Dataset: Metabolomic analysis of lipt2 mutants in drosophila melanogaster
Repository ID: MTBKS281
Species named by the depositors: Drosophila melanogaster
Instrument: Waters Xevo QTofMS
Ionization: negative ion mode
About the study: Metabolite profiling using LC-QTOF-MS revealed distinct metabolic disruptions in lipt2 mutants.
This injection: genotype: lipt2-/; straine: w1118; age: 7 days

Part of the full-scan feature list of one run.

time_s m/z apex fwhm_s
273 114.051 4.1e0 6
273 174.826 7.1e0 6
273 102.953 7.1e0 6
273 168.916 3.0e0 7
274 116.975 2.0e1 6
275 128.958 1.7e1 34
276 87.047 1.9e1 6
276 197.028 1.6e1 10
276 199.808 9.1e0 6
276 131.038 7.4e0 6
276 218.005 7.1e0 5
276 87.044 2.7e1 7
276 142.016 1.3e1 11
276 109.038 3.0e0 5
276 434.945 2.0e0 8
277 110.899 2.2e1 15
279 202.092 1.5e1 11
280 168.837 1.2e1 6
280 352.951 7.1e0 8
280 102.959 7.1e0 10
280 201.024 6.1e0 6
283 161.936 3.0e0 6
285 181.070 1.3e1 6
285 100.935 1.1e1 13
285 73.027 4.1e0 13
285 312.927 4.1e0 6
285 134.944 2.1e1 10
285 197.810 1.3e1 10
285 137.891 3.0e0 8
286 160.935 1.3e1 9
286 120.928 1.0e1 8
286 94.924 7.1e0 4
286 105.017 6.1e0 5
286 201.797 3.0e0 6
286 61.023 2.0e0 8
287 202.988 2.1e1 19
287 125.038 3.0e0 6
288 200.096 1.9e1 7
289 157.998 2.1e1 5
289 120.924 9.1e0 8
290 102.959 1.1e1 5
290 143.986 9.1e0 5
290 116.930 5.1e0 4
290 200.096 1.9e1 7
290 172.835 1.6e1 9
290 142.020 1.5e1 15
290 88.010 1.2e1 8
291 181.076 1.6e1 7
291 242.964 8.1e0 7
292 61.017 3.0e0 8
292 155.863 2.0e0 6
292 254.969 9.1e0 4
292 174.830 5.1e0 5
293 112.986 1.5e1 10
293 105.020 9.1e0 8
294 112.900 7.1e0 2
294 74.941 1.0e1 6
294 202.022 3.0e0 6
294 224.978 3.0e0 6
295 172.830 1.4e1 8
296 159.997 5.1e0 4
296 87.268 4.1e0 6
296 155.863 2.0e0 6
297 108.901 2.6e1 7
297 94.928 1.0e1 6
297 162.841 4.1e0 6
297 128.957 9.1e0 6
297 88.087 4.4e0 9
298 197.017 2.7e1 6
298 100.937 1.0e1 8
298 78.961 5.1e0 6
299 144.970 2.7e1 10
299 162.939 1.7e1 4
299 181.070 1.4e1 10
299 146.964 7.1e0 5
299 192.956 6.1e0 10
300 169.013 2.5e1 8
300 105.021 1.3e1 4
300 167.034 5.1e0 4
300 88.506 2.6e0 6
301 195.810 1.3e1 8
301 182.965 3.0e0 4
301 119.037 2.4e1 20
302 352.947 7.1e0 4
302 114.058 7.1e0 11
302 156.100 5.1e0 6
303 157.994 2.2e1 15
303 197.813 1.2e1 10
303 92.926 8.1e0 7
303 104.952 4.1e0 10
303 73.032 4.1e0 12
304 119.032 2.0e1 8
304 195.816 8.1e0 5
304 180.871 5.1e0 4
304 134.947 1.3e1 6
304 254.963 8.8e0 6
305 89.025 1.3e1 16
305 172.832 1.1e1 5
305 160.057 9.1e0 4
305 143.967 5.2e0 7
305 221.852 4.1e0 3
306 128.961 1.5e1 8
306 74.943 1.0e1 12
306 202.099 1.3e1 8
306 130.945 1.2e1 13
306 195.811 1.0e1 6
307 103.044 8.1e0 6
308 92.931 1.3e1 6
308 120.929 1.0e1 8
308 199.807 9.6e0 5
308 61.992 2.0e0 6
308 110.900 2.2e1 32
308 112.984 1.4e1 8
308 117.021 1.3e1 14
308 125.044 5.1e0 6
308 178.940 5.1e0 6
310 100.939 1.2e1 9
310 134.892 1.0e1 8
310 188.975 6.1e0 6
311 168.839 1.6e1 8
311 144.973 9.1e0 6
311 170.832 1.4e1 10
312 202.094 1.8e1 8
312 172.833 1.3e1 5
312 96.969 7.1e0 13
312 224.978 2.0e0 11
313 197.030 2.1e1 8
313 103.038 5.1e0 7
313 94.927 5.1e0 6
313 320.995 3.0e0 6
314 116.973 2.7e1 18
315 60.016 7.1e0 13
316 60.021 8.1e0 5
316 182.854 3.0e0 6
317 94.922 6.7e0 6
318 183.047 1.8e1 4
318 148.139 4.9e0 5
318 130.948 1.0e1 5
319 112.894 1.2e1 3
319 103.006 3.0e0 6
319 224.978 2.0e0 11
320 112.986 1.5e1 8
320 74.941 1.1e1 4
320 118.970 7.3e0 4
320 80.922 3.0e0 4
320 201.112 2.0e0 6
320 181.068 1.4e1 8
320 140.110 3.0e0 4
321 73.031 4.1e0 6
321 174.113 2.0e0 9
322 202.987 1.7e1 17
322 89.024 1.6e1 11
322 117.018 1.4e1 15
322 100.933 8.1e0 19
322 118.927 2.8e1 8
322 199.806 6.1e0 6
322 134.304 5.1e0 8
322 88.017 2.0e0 7
323 421.075 2.6e1 5
324 71.011 1.7e1 4
324 114.058 6.1e0 6
325 136.947 3.0e0 4
325 134.944 1.9e1 12
325 104.951 6.4e0 4
326 60.016 1.4e1 4
326 145.049 1.0e1 6
326 192.953 8.1e0 5
327 112.984 1.1e1 6
327 103.037 5.1e0 4
327 143.976 4.1e0 8
327 94.929 9.1e0 3
327 194.885 2.0e0 8
328 144.972 1.1e1 4
328 120.926 1.0e1 18
328 244.966 5.1e0 6
330 130.946 1.4e1 6
330 60.017 9.1e0 6
330 182.861 4.1e0 7
331 172.830 1.4e1 16
332 102.954 8.1e0 13
332 157.994 2.4e1 24
332 181.073 1.5e1 7
332 201.028 4.1e0 4
332 224.982 3.0e0 7
333 200.099 2.6e1 21
333 228.158 1.1e1 5
333 314.993 4.1e0 6
333 105.015 3.0e0 7
334 119.035 2.5e1 20
334 190.017 1.6e1 11
334 299.008 4.1e0 5
334 304.847 2.0e0 6
335 197.811 1.0e1 10
335 158.038 2.4e0 5
336 118.972 1.0e1 12
336 116.926 4.9e0 7
336 121.028 2.0e0 10
336 104.952 4.1e0 10
337 217.050 1.8e1 11
337 112.987 1.8e1 9
339 117.019 2.1e1 9
339 96.971 5.1e0 9
341 119.032 2.4e1 8
341 170.838 1.5e1 9
341 89.028 1.0e1 11
341 99.047 7.1e0 8
341 94.929 5.1e0 6
341 104.952 4.1e0 10
341 151.009 3.0e0 6
341 321.006 2.0e0 7
341 190.013 2.6e1 8
341 142.017 1.7e1 21
341 352.944 6.1e0 3
342 128.959 2.6e1 6
342 201.031 8.1e0 8
343 195.807 6.6e0 5
343 60.020 8.1e0 8
344 173.053 3.0e0 6
346 142.022 1.6e1 7
346 147.068 1.1e1 9
347 197.034 1.7e1 6
347 103.002 1.7e1 8
348 202.990 2.0e1 10
348 112.986 1.7e1 11
348 92.930 9.1e0 13
348 160.929 6.1e0 5
348 128.958 2.1e1 10
348 116.974 2.0e1 6
348 144.975 1.4e1 14
348 352.944 8.3e0 7
348 238.989 8.1e0 6
348 101.021 4.1e0 6
350 60.016 8.0e0 6
350 181.069 1.6e1 8
350 102.957 1.1e1 11
350 89.024 1.0e1 16
351 118.925 2.7e1 6
351 202.986 2.1e1 3
351 202.094 1.6e1 9
351 205.079 4.1e0 6
351 174.114 3.0e0 6
352 100.934 1.1e1 9
353 190.017 3.0e1 17
353 181.072 1.6e1 10
353 83.021 3.0e0 3
353 299.007 5.1e0 6
354 120.928 7.1e0 4
355 87.007 1.2e1 5
355 118.976 9.3e0 9
355 119.456 3.0e0 6
356 130.052 2.1e1 6
357 133.052 2.6e1 5
357 400.006 1.5e1 4
357 174.976 1.4e1 4
357 258.962 3.0e0 6
358 178.942 4.1e0 4
359 195.816 1.2e1 5
359 80.968 2.0e0 8
360 134.945 1.4e1 15
360 102.960 1.2e1 10
360 125.045 7.0e0 13
360 103.004 4.1e0 5
360 273.999 2.0e0 7
361 94.922 6.9e0 5
361 116.930 4.1e0 5
362 240.957 6.1e0 5
362 133.015 6.1e0 8
362 103.038 7.1e0 9
362 132.868 3.0e0 6
363 108.902 2.4e1 14
363 181.068 1.8e1 8
363 130.952 5.1e0 8
363 99.010 4.1e0 5
364 92.930 1.0e1 6
364 99.048 9.1e0 6
364 174.830 6.1e0 6
364 197.030 1.7e1 10
366 254.962 5.9e0 7
366 96.969 5.1e0 13
367 202.095 1.6e1 20
367 142.022 1.3e1 12
367 118.928 2.8e1 13
367 60.022 1.1e1 6
367 179.008 3.0e0 6
369 120.929 8.1e0 13
369 192.961 4.1e0 8
369 242.961 3.0e0 6
370 145.048 1.8e1 5
370 74.941 1.1e1 4
370 94.927 7.1e0 16
370 322.967 5.1e0 5
371 133.020 6.1e0 5
371 101.026 4.1e0 6
372 238.996 1.0e1 6
372 113.037 7.3e0 9
372 218.005 6.1e0 9
374 108.906 2.2e1 5
374 202.988 2.1e1 21
374 102.959 1.5e1 3
374 74.945 1.1e1 4
374 313.957 2.0e0 5
375 105.022 4.1e0 6
375 146.033 3.4e0 5
376 168.840 6.1e0 3
377 112.985 2.0e1 10
377 92.929 1.2e1 6
377 192.956 5.1e0 10
378 134.946 1.7e1 6
378 87.010 1.1e1 20
378 102.955 1.0e1 8
378 280.809 2.0e0 7
378 110.899 2.2e1 16
378 125.042 7.1e0 4
379 108.902 2.2e1 8
379 116.972 2.1e1 15
379 144.970 1.0e1 5
379 172.831 1.0e1 7
380 134.897 8.1e0 4
381 119.034 2.3e1 47
381 114.059 7.0e0 12
382 112.984 1.6e1 4
382 89.025 1.2e1 21
382 314.966 6.1e0 7
383 228.163 8.1e0 6
384 578.031 2.4e1 6
385 761.061 9.1e0 4
385 746.050 1.3e1 5
385 662.821 4.1e0 6
386 236.078 1.2e1 8
387 294.019 2.0e1 6
387 302.092 1.3e1 4
387 74.942 7.1e0 8
388 202.983 1.9e1 4
388 68.052 3.0e0 8
388 91.003 3.0e0 5
388 234.064 2.3e1 7
388 157.990 2.1e1 12
388 92.927 1.1e1 5
388 170.833 9.1e0 11
388 122.925 2.0e0 6
389 118.935 1.6e1 6
389 112.896 6.9e0 6
389 60.022 6.1e0 6
390 238.992 1.2e1 3
390 104.953 5.1e0 5
390 171.006 3.0e0 8
390 176.826 3.0e0 6
391 73.030 2.3e1 6
391 85.032 2.0e0 7
392 99.009 6.1e0 4
392 110.900 2.3e1 11
393 197.032 1.7e1 9
393 100.938 5.1e0 6
394 118.926 2.4e1 6
394 112.987 1.4e1 8
394 130.944 1.0e1 7
395 108.902 1.9e1 8
395 228.160 1.6e1 13
395 122.026 1.5e1 6
395 72.946 2.9e1 20
395 96.968 5.1e0 7
396 93.034 9.1e0 6
397 72.994 9.1e0 2
397 201.957 8.1e0 8
398 133.222 2.1e1 4
398 184.061 1.7e1 8
399 194.083 2.5e1 7
399 289.014 9.1e0 5
399 192.952 7.1e0 4
399 232.051 6.1e0 4
399 268.946 1.0e1 8
399 336.966 9.1e0 7
399 264.129 2.0e0 6
400 89.025 1.9e1 10
400 117.019 1.9e1 8
400 142.022 1.6e1 8
400 314.979 6.1e0 5
400 83.022 3.0e0 6
401 112.987 1.3e1 8
401 144.972 1.0e1 8
401 201.805 7.1e0 7
402 87.009 2.1e1 12
402 134.944 1.3e1 10
402 100.935 9.1e0 13
402 92.931 6.1e0 10
402 135.119 6.1e0 6
403 104.957 4.1e0 6
404 128.956 2.0e1 6
404 116.973 2.0e1 18
404 202.984 1.4e1 8
404 118.931 1.2e1 8
404 100.935 9.1e0 13
404 100.042 2.0e0 6
404 273.999 3.1e0 4
405 108.904 2.0e1 8
405 189.028 1.5e1 4
406 114.022 1.8e1 10
406 69.038 1.8e1 6
406 85.030 1.7e1 7
407 333.021 2.1e1 5
